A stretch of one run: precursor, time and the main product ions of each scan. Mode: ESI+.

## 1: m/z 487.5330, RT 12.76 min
95.113 (47) / 123.075 (57) / 125.134 (59) / 135.130 (65) / 165.150 (55) / 178.166 (48) / 199.113 (51) / 233.170 (48) /
235.205 (53) / 245.146 (47) / 261.208 (47) / 262.987 (49) / 273.247 (53) / 277.143 (56) / 277.269 (100) / 278.288 (48) /
279.264 (49) / 307.353 (58) / 319.283 (47) / 331.178 (46) / 331.314 (46) / 335.299 (53) / 351.316 (49) / 355.292 (47) /
363.352 (49) / 391.404 (49) / 393.324 (60) / 401.413 (48) / 418.424 (54) / 419.421 (54) / 429.465 (77) / 445.389 (48) /
453.380 (48) / 471.488 (62) / 485.415 (57) / 485.524 (71)

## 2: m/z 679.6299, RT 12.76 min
157.143 (31) / 159.006 (53) / 185.163 (34) / 211.200 (34) / 227.017 (46) / 237.169 (30) / 239.156 (38) / 242.997 (41) /
271.224 (28) / 272.997 (35) / 311.274 (29) / 335.277 (32) / 341.118 (31) / 363.024 (31) / 376.397 (40) / 381.376 (34) /
385.437 (29) / 395.320 (32) / 396.342 (30) / 407.338 (39) / 410.389 (30) / 421.365 (29) / 429.383 (30) / 429.444 (31) /
502.279 (34) / 551.472 (66) / 558.567 (36) / 581.684 (32) / 607.568 (100) / 608.564 (73) / 611.563 (37) / 626.728 (29) /
633.513 (38) / 664.635 (57) / 665.675 (31) / 677.855 (36)

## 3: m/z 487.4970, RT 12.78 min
159.005 (80) / 167.150 (48) / 177.135 (43) / 205.142 (47) / 206.169 (48) / 217.149 (46) / 217.992 (61) / 219.160 (56) /
227.012 (46) / 233.144 (49) / 233.220 (48) / 256.189 (48) / 276.171 (48) / 283.060 (53) / 301.253 (85) / 309.164 (49) /
319.198 (44) / 331.277 (53) / 332.383 (46) / 349.259 (53) / 355.871 (47) / 359.323 (55) / 389.344 (52) / 401.495 (49) /
403.463 (49) / 419.337 (61) / 420.312 (44) / 445.485 (43) / 460.328 (48) / 476.512 (52) / 485.487 (100) / 485.523 (72)

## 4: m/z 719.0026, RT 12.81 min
139.140 (42) / 174.974 (42) / 175.166 (47) / 195.228 (47) / 197.101 (70) / 227.001 (100) / 233.226 (47) / 242.978 (55) /
243.996 (83) / 251.190 (45) / 279.185 (52) / 289.251 (42) / 311.092 (42) / 349.342 (44) / 423.308 (43) / 431.009 (67) /
437.421 (42) / 448.000 (81) / 451.356 (46) / 451.402 (42) / 460.501 (44) / 490.401 (44) / 506.397 (46) / 533.072 (42) /
565.722 (51) / 572.755 (46) / 579.362 (42) / 581.606 (51) / 583.114 (43) / 629.605 (54) / 686.143 (61) / 715.699 (55) /
715.826 (42) / 716.675 (60) / 716.844 (53) / 716.967 (58)

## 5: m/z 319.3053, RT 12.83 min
98.059 (46) / 111.069 (47) / 123.072 (25) / 123.129 (50) / 125.074 (37) / 131.115 (35) / 137.127 (45) / 150.132 (42) /
153.149 (29) / 163.112 (37) / 174.134 (30) / 174.213 (8) / 185.029 (39) / 231.149 (37) / 259.225 (24) / 261.216 (43) /
262.230 (33) / 263.234 (33) / 284.277 (34) / 303.222 (35) / 317.271 (100)

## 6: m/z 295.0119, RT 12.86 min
77.972 (13) / 90.999 (48) / 121.096 (18) / 123.071 (33) / 124.155 (8) / 138.097 (12) / 142.155 (18) / 159.004 (100) /
160.173 (20) / 160.998 (4) / 177.132 (13) / 181.127 (12) / 189.167 (10) / 193.130 (21) / 194.132 (9) / 201.212 (16) /
204.228 (14) / 205.170 (16) / 206.221 (16) / 211.065 (13) / 216.186 (8) / 221.142 (15) / 227.010 (50) / 228.090 (10) /
235.184 (18) / 236.848 (12) / 249.241 (19) / 261.219 (13) / 271.149 (18) / 293.211 (38) / 293.251 (13) / 293.298 (14)

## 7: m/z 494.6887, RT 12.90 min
116.079 (27) / 123.069 (22) / 123.104 (24) / 135.138 (26) / 137.089 (21) / 158.996 (37) / 161.131 (30) / 172.213 (24) /
176.121 (21) / 197.132 (26) / 207.180 (27) / 209.119 (26) / 215.169 (36) / 226.997 (100) / 229.146 (21) / 249.218 (26) /
302.240 (24) / 305.961 (22) / 321.276 (22) / 335.264 (22) / 348.323 (25) / 361.355 (24) / 363.257 (22) / 366.325 (24) /
371.670 (24) / 411.305 (23) / 415.111 (22) / 429.240 (24) / 460.435 (22) / 461.384 (23) / 470.354 (27) / 479.053 (27) /
491.428 (23) / 491.902 (27) / 492.358 (28) / 492.490 (37)

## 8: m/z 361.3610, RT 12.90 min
96.106 (19) / 121.086 (18) / 123.113 (27) / 137.126 (23) / 139.916 (18) / 158.997 (100) / 160.001 (23) / 165.161 (20) /
191.043 (23) / 195.144 (18) / 197.921 (17) / 227.005 (17) / 233.162 (20) / 235.178 (16) / 239.163 (22) / 239.231 (23) /
239.909 (20) / 241.901 (22) / 255.207 (22) / 257.197 (24) / 259.218 (19) / 261.199 (17) / 265.161 (18) / 273.240 (21) /
277.212 (18) / 293.242 (22) / 301.200 (20) / 303.218 (40) / 304.188 (18) / 305.230 (18) / 317.236 (18) / 320.687 (19) /
333.211 (20) / 343.211 (19) / 350.682 (18) / 359.262 (23)

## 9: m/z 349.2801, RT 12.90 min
70.078 (27) / 109.121 (47) / 123.107 (37) / 165.081 (40) / 165.140 (39) / 173.091 (45) / 179.137 (8) / 192.076 (33) /
195.153 (24) / 206.079 (32) / 218.246 (58) / 220.862 (15) / 221.163 (34) / 239.887 (45) / 247.180 (24) / 254.814 (24) /
277.229 (30) / 281.157 (35) / 287.220 (28) / 289.198 (48) / 291.170 (30) / 291.241 (44) / 293.191 (28) / 293.228 (40) /
305.310 (40) / 317.232 (32) / 331.191 (39) / 333.277 (44) / 347.285 (100) / 347.328 (65)

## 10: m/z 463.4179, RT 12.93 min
109.125 (11) / 123.070 (15) / 123.147 (9) / 123.970 (9) / 126.971 (8) / 134.139 (11) / 137.092 (9) / 147.154 (9) /
164.118 (10) / 171.072 (9) / 193.128 (17) / 205.140 (8) / 223.151 (13) / 227.007 (9) / 236.187 (8) / 242.305 (9) /
252.144 (9) / 253.207 (10) / 261.255 (8) / 311.219 (9) / 331.262 (9) / 333.378 (9) / 347.387 (9) / 360.357 (9) /
389.330 (9) / 401.402 (15) / 403.434 (9) / 407.338 (9) / 425.337 (9) / 444.392 (9) / 460.428 (8) / 461.311 (8) /
461.388 (28) / 461.444 (22) / 461.470 (21) / 463.414 (100)

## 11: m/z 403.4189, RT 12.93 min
152.180 (25) / 175.087 (19) / 176.155 (26) / 181.124 (19) / 194.172 (22) / 206.165 (22) / 208.176 (27) / 223.150 (26) /
229.162 (21) / 234.094 (19) / 243.195 (23) / 259.235 (24) / 265.165 (21) / 267.189 (20) / 271.160 (23) / 271.219 (19) /
278.282 (23) / 287.218 (21) / 291.232 (27) / 314.285 (19) / 315.221 (20) / 317.285 (38) / 319.308 (24) / 331.287 (20) /
332.346 (19) / 335.226 (19) / 336.233 (21) / 343.266 (19) / 343.309 (23) / 345.254 (21) / 346.254 (21) / 387.311 (28) /
401.321 (27) / 401.362 (22) / 401.410 (33) / 403.422 (100)

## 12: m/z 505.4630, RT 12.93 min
91.007 (11) / 132.111 (10) / 135.111 (11) / 159.003 (13) / 161.130 (13) / 173.059 (12) / 191.224 (10) / 203.186 (10) /
206.185 (10) / 207.198 (14) / 217.159 (10) / 219.185 (12) / 233.166 (12) / 234.170 (10) / 235.188 (11) / 251.217 (11) /
256.322 (28) / 296.090 (10) / 311.061 (10) / 335.339 (12) / 371.258 (13) / 379.408 (10) / 382.854 (12) / 403.372 (12) /
433.361 (12) / 437.346 (14) / 442.439 (10) / 443.449 (11) / 449.361 (12) / 502.468 (17) / 503.416 (11) / 503.446 (19) /
503.488 (23) / 503.530 (56) / 503.608 (14) / 505.457 (100)

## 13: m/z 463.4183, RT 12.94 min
124.969 (10) / 127.069 (9) / 134.143 (8) / 139.075 (9) / 150.141 (9) / 153.129 (10) / 181.167 (9) / 182.023 (9) /
191.111 (9) / 219.192 (9) / 221.180 (9) / 239.226 (10) / 249.172 (8) / 263.263 (10) / 265.246 (9) / 286.875 (9) /
293.217 (10) / 307.229 (13) / 310.290 (8) / 314.292 (9) / 319.279 (10) / 321.293 (9) / 333.366 (10) / 351.274 (10) /
359.244 (9) / 365.302 (11) / 389.356 (14) / 393.293 (9) / 399.483 (10) / 401.296 (10) / 443.476 (21) / 461.319 (9) /
461.371 (17) / 461.433 (16) / 461.478 (12) / 463.423 (100)

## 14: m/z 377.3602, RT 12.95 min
128.072 (25) / 137.096 (30) / 146.028 (25) / 151.150 (28) / 171.124 (32) / 179.115 (38) / 190.168 (36) / 191.152 (34) /
193.129 (23) / 206.216 (37) / 208.193 (32) / 218.213 (35) / 221.202 (27) / 237.213 (21) / 245.173 (21) / 247.222 (20) /
251.191 (38) / 259.197 (32) / 261.171 (27) / 277.175 (23) / 277.211 (22) / 279.220 (35) / 305.212 (31) / 308.273 (22) /
313.069 (21) / 313.178 (22) / 315.310 (25) / 316.307 (23) / 319.264 (30) / 321.293 (35) / 332.354 (28) / 362.291 (22) /
375.260 (28) / 375.343 (100) / 375.392 (38) / 375.422 (24)

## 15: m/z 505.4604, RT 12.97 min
123.069 (6) / 169.170 (6) / 171.101 (5) / 177.155 (6) / 216.975 (6) / 217.224 (5) / 221.170 (6) / 223.143 (5) /
256.324 (13) / 258.031 (5) / 261.165 (5) / 263.260 (5) / 291.219 (6) / 300.790 (6) / 305.316 (6) / 312.227 (5) /
333.350 (8) / 361.387 (5) / 372.245 (6) / 374.375 (5) / 403.293 (5) / 403.417 (6) / 405.411 (5) / 437.333 (7) /
444.424 (5) / 449.330 (6) / 457.378 (9) / 487.527 (6) / 488.488 (5) / 502.532 (5) / 503.431 (14) / 503.493 (9) /
503.525 (19) / 503.587 (5) / 503.928 (6) / 505.454 (100)

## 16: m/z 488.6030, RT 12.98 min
56.081 (76) / 119.113 (62) / 123.072 (68) / 123.154 (55) / 137.123 (60) / 145.133 (60) / 191.073 (53) / 209.160 (51) /
217.097 (56) / 218.970 (54) / 219.120 (58) / 227.000 (73) / 244.180 (55) / 251.190 (58) / 251.219 (53) / 263.266 (61) /
277.241 (56) / 277.277 (59) / 308.188 (55) / 317.206 (56) / 371.423 (51) / 373.281 (55) / 397.784 (58) / 402.440 (51) /
403.377 (53) / 429.431 (55) / 431.381 (61) / 431.418 (86) / 445.390 (54) / 455.388 (64) / 471.470 (76) / 473.372 (56) /
485.517 (100) / 486.408 (61) / 486.474 (80) / 486.514 (64)

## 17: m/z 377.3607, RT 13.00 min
100.061 (32) / 153.089 (32) / 167.049 (50) / 167.111 (45) / 167.152 (35) / 173.061 (44) / 179.114 (48) / 196.156 (34) /
205.144 (62) / 205.187 (50) / 209.178 (42) / 211.181 (39) / 217.178 (47) / 219.163 (33) / 223.186 (37) / 237.203 (35) /
243.914 (33) / 244.001 (37) / 266.173 (33) / 275.235 (45) / 277.206 (40) / 284.163 (46) / 301.218 (42) / 307.119 (44) /
317.261 (36) / 318.337 (34) / 335.200 (37) / 344.409 (35) / 357.305 (41) / 361.316 (39) / 361.369 (45) / 374.722 (36) /
375.276 (35) / 375.322 (100) / 375.345 (85) / 377.359 (41)

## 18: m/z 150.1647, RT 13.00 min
104.087 (27) / 108.107 (21) / 119.087 (29) / 120.111 (100) / 121.102 (26) / 121.118 (7) / 132.103 (23) / 133.107 (48) /
133.122 (36) / 134.110 (25) / 134.130 (78) / 135.032 (9) / 135.137 (99) / 135.861 (10) / 136.137 (34) / 146.143 (22) /
147.131 (31)

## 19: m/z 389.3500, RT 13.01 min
99.112 (66) / 109.141 (54) / 117.063 (53) / 117.089 (54) / 121.135 (53) / 121.996 (51) / 133.825 (57) / 159.160 (47) /
179.035 (56) / 189.033 (51) / 193.133 (49) / 203.220 (55) / 221.917 (58) / 235.156 (55) / 240.068 (47) / 249.220 (47) /
251.198 (53) / 255.154 (58) / 259.188 (49) / 274.337 (63) / 285.220 (61) / 287.234 (58) / 292.272 (57) / 301.299 (49) /
304.229 (49) / 316.210 (47) / 319.300 (58) / 324.715 (53) / 327.303 (49) / 331.350 (56) / 334.341 (58) / 345.334 (49) /
369.302 (52) / 373.341 (80) / 387.338 (100) / 387.383 (75)

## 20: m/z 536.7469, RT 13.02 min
123.075 (93) / 123.127 (51) / 131.049 (44) / 153.128 (42) / 159.012 (48) / 165.137 (49) / 177.134 (45) / 217.139 (42) /
231.159 (45) / 241.232 (59) / 260.231 (47) / 261.218 (51) / 275.175 (45) / 278.257 (50) / 282.266 (42) / 293.219 (53) /
317.340 (45) / 335.288 (63) / 336.897 (62) / 338.239 (59) / 347.241 (44) / 354.261 (50) / 395.244 (57) / 469.487 (46) /
473.367 (43) / 490.522 (51) / 493.692 (45) / 495.395 (100) / 522.467 (47) / 533.461 (55) / 533.724 (44) / 533.995 (96) /
534.516 (48) / 534.581 (61) / 534.706 (94) / 534.957 (58)

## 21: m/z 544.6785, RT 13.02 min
97.128 (72) / 123.149 (69) / 137.131 (57) / 163.188 (69) / 171.158 (61) / 189.212 (51) / 205.183 (52) / 225.118 (64) /
235.122 (55) / 235.197 (52) / 249.183 (61) / 251.186 (56) / 275.241 (51) / 331.290 (57) / 339.239 (50) / 349.355 (57) /
386.430 (59) / 403.458 (60) / 404.342 (51) / 441.515 (52) / 447.373 (84) / 457.551 (91) / 469.442 (62) / 474.498 (65) /
481.526 (52) / 484.522 (64) / 485.549 (56) / 488.469 (92) / 497.547 (52) / 499.418 (52) / 526.866 (55) / 542.488 (100) /
542.548 (50) / 542.798 (61) / 544.686 (97)

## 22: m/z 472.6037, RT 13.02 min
116.084 (78) / 118.075 (66) / 134.030 (75) / 163.115 (70) / 172.163 (94) / 173.166 (61) / 181.130 (72) / 181.186 (75) /
188.167 (66) / 201.228 (61) / 215.193 (66) / 233.173 (63) / 244.010 (64) / 261.189 (76) / 265.177 (67) / 277.219 (76) /
287.092 (66) / 331.276 (61) / 333.282 (79) / 337.251 (70) / 347.805 (60) / 361.371 (72) / 363.086 (64) / 385.429 (64) /
397.448 (61) / 401.426 (66) / 403.398 (76) / 403.434 (63) / 413.410 (69) / 418.346 (70) / 429.386 (100) / 429.426 (70) /
437.384 (67) / 456.351 (64)

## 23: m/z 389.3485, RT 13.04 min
104.044 (9) / 119.074 (10) / 123.078 (7) / 133.054 (10) / 149.018 (9) / 162.946 (8) / 167.181 (8) / 173.139 (8) /
176.117 (10) / 179.112 (8) / 183.108 (8) / 183.871 (7) / 187.081 (8) / 191.190 (7) / 192.248 (7) / 197.125 (10) /
216.156 (8) / 219.917 (11) / 255.113 (9) / 277.209 (17) / 281.174 (9) / 289.222 (8) / 301.287 (8) / 321.295 (10) /
323.225 (8) / 331.281 (17) / 331.310 (10) / 333.293 (8) / 334.228 (7) / 334.301 (7) / 343.336 (10) / 345.330 (12) /
356.155 (10) / 371.270 (8) / 387.340 (16) / 389.351 (100)

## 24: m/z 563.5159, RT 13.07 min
83.974 (6) / 90.998 (7) / 97.100 (7) / 159.000 (54) / 160.004 (12) / 175.146 (7) / 206.126 (6) / 216.969 (6) /
226.899 (6) / 227.002 (100) / 256.319 (7) / 259.226 (6) / 284.353 (10) / 295.002 (6) / 301.281 (6) / 330.924 (6) /
333.368 (6) / 342.952 (9) / 347.338 (7) / 361.362 (6) / 379.259 (6) / 393.323 (6) / 426.391 (6) / 458.485 (8) /
473.350 (6) / 485.470 (6) / 493.414 (6) / 501.525 (6) / 503.489 (6) / 507.457 (8) / 511.694 (7) / 524.461 (6) /
539.796 (6) / 561.467 (10) / 561.524 (12) / 561.589 (7)

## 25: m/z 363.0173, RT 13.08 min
90.994 (12) / 111.099 (8) / 149.050 (7) / 158.997 (100) / 160.000 (7) / 181.088 (6) / 187.151 (6) / 191.112 (6) /
193.124 (9) / 204.904 (8) / 209.121 (7) / 210.157 (7) / 222.201 (7) / 226.997 (31) / 229.053 (8) / 229.080 (6) /
237.170 (8) / 247.259 (8) / 259.228 (10) / 259.263 (6) / 271.202 (7) / 273.198 (7) / 275.215 (7) / 281.157 (7) /
297.275 (9) / 302.201 (7) / 303.218 (7) / 303.251 (11) / 305.199 (6) / 343.245 (8) / 345.234 (10) / 346.224 (7) /
360.837 (10) / 361.244 (10) / 361.306 (42) / 361.341 (42)

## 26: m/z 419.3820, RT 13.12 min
123.062 (47) / 134.085 (51) / 136.137 (48) / 138.097 (42) / 148.962 (46) / 149.049 (45) / 151.152 (48) / 158.996 (56) /
165.081 (46) / 165.122 (45) / 181.154 (59) / 217.135 (48) / 231.142 (51) / 249.167 (91) / 249.243 (61) / 272.044 (72) /
278.108 (49) / 281.147 (48) / 287.186 (45) / 292.302 (66) / 299.189 (44) / 305.237 (49) / 307.254 (56) / 333.273 (44) /
340.231 (46) / 345.250 (64) / 357.280 (45) / 363.257 (49) / 377.189 (47) / 401.297 (45) / 405.311 (44) / 417.234 (51) /
417.332 (52) / 417.366 (100) / 417.421 (68) / 417.462 (46)

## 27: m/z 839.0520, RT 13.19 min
137.171 (4) / 150.124 (5) / 158.996 (17) / 227.001 (67) / 228.005 (7) / 277.238 (4) / 295.005 (16) / 313.238 (4) /
333.350 (5) / 334.352 (4) / 355.151 (4) / 363.009 (100) / 363.074 (4) / 364.008 (8) / 365.011 (5) / 430.251 (5) /
431.011 (93) / 431.094 (7) / 432.007 (14) / 433.018 (10) / 444.307 (5) / 446.992 (5) / 453.366 (7) / 499.017 (35) /
500.018 (10) / 522.717 (4) / 531.505 (4) / 567.014 (18) / 569.030 (5) / 581.034 (4) / 635.022 (5) / 636.039 (4) /
692.386 (5) / 702.257 (5) / 703.033 (9) / 771.033 (9)

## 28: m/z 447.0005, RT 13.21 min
72.941 (39) / 97.122 (44) / 106.977 (67) / 107.101 (39) / 107.989 (46) / 124.972 (55) / 132.130 (46) / 157.144 (43) /
159.004 (83) / 174.981 (100) / 192.181 (37) / 193.126 (45) / 194.128 (39) / 206.946 (35) / 215.193 (44) / 221.082 (41) /
240.179 (43) / 242.977 (40) / 251.188 (42) / 263.193 (52) / 263.232 (34) / 275.233 (47) / 279.184 (42) / 319.269 (44) /
333.259 (42) / 343.349 (39) / 358.207 (37) / 385.333 (48) / 387.371 (53) / 389.324 (47) / 403.276 (49) / 431.365 (43) /
432.457 (35) / 445.347 (42) / 445.368 (56) / 445.397 (69)

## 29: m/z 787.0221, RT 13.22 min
132.989 (27) / 144.963 (28) / 153.095 (25) / 156.080 (30) / 227.007 (93) / 227.043 (29) / 236.194 (30) / 242.987 (100) /
245.988 (30) / 258.964 (25) / 277.202 (25) / 277.255 (29) / 278.170 (25) / 279.194 (26) / 295.085 (25) / 308.963 (25) /
309.221 (30) / 334.929 (23) / 363.016 (45) / 369.139 (34) / 378.995 (40) / 418.400 (27) / 419.399 (28) / 431.029 (71) /
446.994 (37) / 476.408 (27) / 486.957 (30) / 502.997 (31) / 512.969 (25) / 553.001 (27) / 564.968 (26) / 585.346 (23) /
619.615 (26) / 634.965 (26) / 691.932 (51) / 700.472 (27)

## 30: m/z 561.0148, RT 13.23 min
117.114 (36) / 132.144 (42) / 133.114 (31) / 187.015 (29) / 200.193 (31) / 203.198 (43) / 220.988 (71) / 222.983 (38) /
227.005 (28) / 231.162 (29) / 232.978 (39) / 239.233 (36) / 247.186 (29) / 262.916 (28) / 273.003 (31) / 288.993 (100) /
291.041 (32) / 318.272 (43) / 331.260 (30) / 335.998 (29) / 336.114 (33) / 348.993 (32) / 356.996 (28) / 368.991 (30) /
419.987 (31) / 436.965 (36) / 467.927 (33) / 470.929 (28) / 477.384 (91) / 499.548 (30) / 501.454 (36) / 504.937 (44) /
505.362 (28) / 513.331 (31) / 546.785 (32) / 559.287 (36)

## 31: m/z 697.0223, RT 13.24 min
159.004 (45) / 220.991 (30) / 227.004 (60) / 288.994 (100) / 293.212 (31) / 300.995 (37) / 301.238 (32) / 304.992 (42) /
307.345 (30) / 311.371 (35) / 312.380 (44) / 319.360 (32) / 323.256 (39) / 350.980 (93) / 352.976 (36) / 354.973 (54) /
354.995 (34) / 366.959 (31) / 405.153 (32) / 412.979 (33) / 425.002 (31) / 430.986 (36) / 469.491 (31) / 480.968 (31) /
494.339 (36) / 499.268 (32) / 526.981 (31) / 576.166 (36) / 583.336 (31) / 626.866 (33) / 637.481 (50) / 641.916 (37) /
656.864 (32) / 693.605 (35) / 694.706 (33) / 695.362 (32)

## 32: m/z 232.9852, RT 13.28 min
95.106 (32) / 96.951 (26) / 111.105 (22) / 112.953 (53) / 113.012 (32) / 118.950 (21) / 137.044 (12) / 138.994 (28) /
140.949 (11) / 146.983 (26) / 147.953 (7) / 153.004 (34) / 158.967 (100) / 160.150 (21) / 171.070 (28) / 176.981 (31) /
179.970 (32) / 181.951 (35) / 184.971 (18) / 186.966 (13) / 190.971 (22) / 194.997 (26) / 201.915 (21) / 204.947 (14) /
211.909 (28) / 214.129 (24) / 217.004 (26) / 228.952 (20)

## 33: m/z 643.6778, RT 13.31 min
119.108 (41) / 197.127 (39) / 249.245 (38) / 260.038 (30) / 260.173 (30) / 260.895 (26) / 262.319 (54) / 277.179 (30) /
291.187 (31) / 306.961 (28) / 309.239 (34) / 362.291 (34) / 370.965 (27) / 406.159 (47) / 454.971 (41) / 457.007 (37) /
458.975 (28) / 473.891 (32) / 476.408 (45) / 476.768 (47) / 478.944 (30) / 482.938 (27) / 499.214 (38) / 500.606 (100) /
501.612 (55) / 511.852 (35) / 517.610 (26) / 518.622 (89) / 519.633 (61) / 519.835 (33) / 520.625 (34) / 543.433 (29) /
577.063 (34) / 583.556 (30) / 597.359 (32) / 604.934 (26)

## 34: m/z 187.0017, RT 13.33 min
98.012 (33) / 98.986 (35) / 100.047 (35) / 100.979 (40) / 113.996 (32) / 116.963 (35) / 117.001 (100) / 118.995 (26) /
120.000 (28) / 123.042 (43) / 126.898 (26) / 126.993 (34) / 127.010 (26) / 128.995 (38) / 130.986 (38) / 134.971 (28) /
135.997 (35) / 138.985 (30) / 145.138 (36) / 148.954 (30) / 149.013 (33) / 153.996 (47) / 156.922 (32) / 159.953 (49) /
160.989 (32) / 164.001 (37) / 174.159 (26)

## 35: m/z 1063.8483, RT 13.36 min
323.080 (28) / 366.128 (27) / 384.142 (100) / 385.149 (17) / 397.255 (28) / 518.623 (72) / 519.323 (10) / 519.622 (32) /
528.215 (53) / 546.232 (40) / 549.025 (11) / 586.411 (23) / 593.484 (29) / 714.066 (5) / 788.878 (37) / 843.483 (33) /
892.729 (30) / 901.750 (29) / 901.906 (28) / 902.755 (24) / 943.788 (13) / 955.209 (19) / 966.364 (30) / 970.811 (19) /
984.766 (19) / 1000.764 (13) / 1002.844 (22) / 1045.855 (25) / 1051.476 (7)

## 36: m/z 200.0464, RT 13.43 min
107.976 (21) / 112.959 (22) / 113.048 (30) / 116.959 (33) / 117.962 (28) / 120.980 (100) / 122.980 (19) / 123.006 (6) /
125.032 (19) / 125.144 (7) / 132.002 (24) / 133.056 (26) / 134.969 (17) / 138.997 (24) / 139.036 (26) / 139.970 (26) /
140.000 (21) / 140.997 (34) / 142.983 (24) / 150.992 (28) / 152.990 (20) / 154.938 (6) / 156.999 (20) / 159.009 (19) /
160.006 (24) / 167.005 (27) / 169.002 (15) / 171.978 (18) / 175.018 (20) / 177.018 (13) / 179.031 (26) / 180.975 (17) /
186.990 (37) / 187.124 (15) / 194.958 (19) / 195.980 (17)

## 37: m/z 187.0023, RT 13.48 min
87.961 (34) / 97.989 (27) / 100.958 (38) / 100.991 (21) / 101.989 (21) / 105.974 (45) / 113.986 (15) / 114.984 (100) /
115.981 (30) / 116.980 (32) / 117.000 (35) / 117.986 (28) / 118.976 (35) / 118.992 (61) / 121.995 (79) / 126.018 (30) /
126.996 (54) / 128.969 (21) / 128.996 (32) / 129.016 (23) / 130.156 (29) / 130.996 (32) / 131.991 (27) / 136.988 (30) /
140.028 (35) / 141.107 (34) / 143.119 (34) / 148.998 (30) / 150.993 (35) / 163.984 (29) / 175.027 (27) / 182.013 (38) /
185.021 (29)

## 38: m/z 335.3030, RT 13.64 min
95.106 (39) / 103.977 (33) / 105.096 (41) / 106.088 (27) / 160.150 (39) / 161.030 (45) / 161.063 (45) / 188.958 (35) /
195.134 (37) / 204.910 (36) / 204.948 (52) / 206.935 (34) / 221.206 (28) / 222.956 (34) / 223.045 (38) / 224.188 (68) /
224.227 (33) / 224.958 (42) / 228.922 (29) / 230.988 (49) / 233.182 (47) / 233.203 (29) / 237.147 (37) / 248.944 (34) /
249.186 (28) / 254.969 (31) / 259.993 (45) / 271.144 (28) / 276.975 (100) / 294.987 (41) / 295.998 (60) / 296.996 (33) /
309.988 (36) / 310.907 (34) / 313.012 (56) / 329.928 (36)

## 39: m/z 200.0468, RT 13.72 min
53.922 (26) / 104.038 (19) / 107.013 (26) / 113.988 (14) / 116.961 (21) / 120.984 (49) / 137.961 (32) / 138.841 (18) /
138.985 (100) / 139.007 (30) / 139.993 (23) / 140.994 (45) / 144.963 (25) / 149.954 (27) / 150.990 (23) / 157.000 (47) /
159.009 (54) / 166.982 (32) / 168.020 (20) / 169.007 (23) / 175.023 (44) / 177.023 (38) / 185.128 (12)

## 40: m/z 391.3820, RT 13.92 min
135.086 (26) / 138.999 (40) / 148.927 (32) / 149.057 (100) / 150.066 (36) / 234.119 (31) / 245.080 (30) / 250.129 (49) /
282.924 (41) / 292.966 (30) / 293.808 (4) / 305.307 (30) / 310.914 (10) / 314.004 (25) / 318.922 (21) / 319.989 (39) /
331.332 (31) / 338.897 (29) / 362.920 (28) / 389.328 (32) / 391.377 (25)

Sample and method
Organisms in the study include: Acropora, Porites
Instrument: maXis
Preparation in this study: Tissue discs extracted in 70% methanol/30% water; Bruker maXis qTOF, water-acetonitrile gradient with 0.1% formic acid, 0.5 ml/min, positive mode data-dependent MS/MS.
Material: coral or algae tissue disc
Extract: 70% methanol
Setting: Malden island
Transect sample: A
Method: maXis qTOF positive mode
Dataset: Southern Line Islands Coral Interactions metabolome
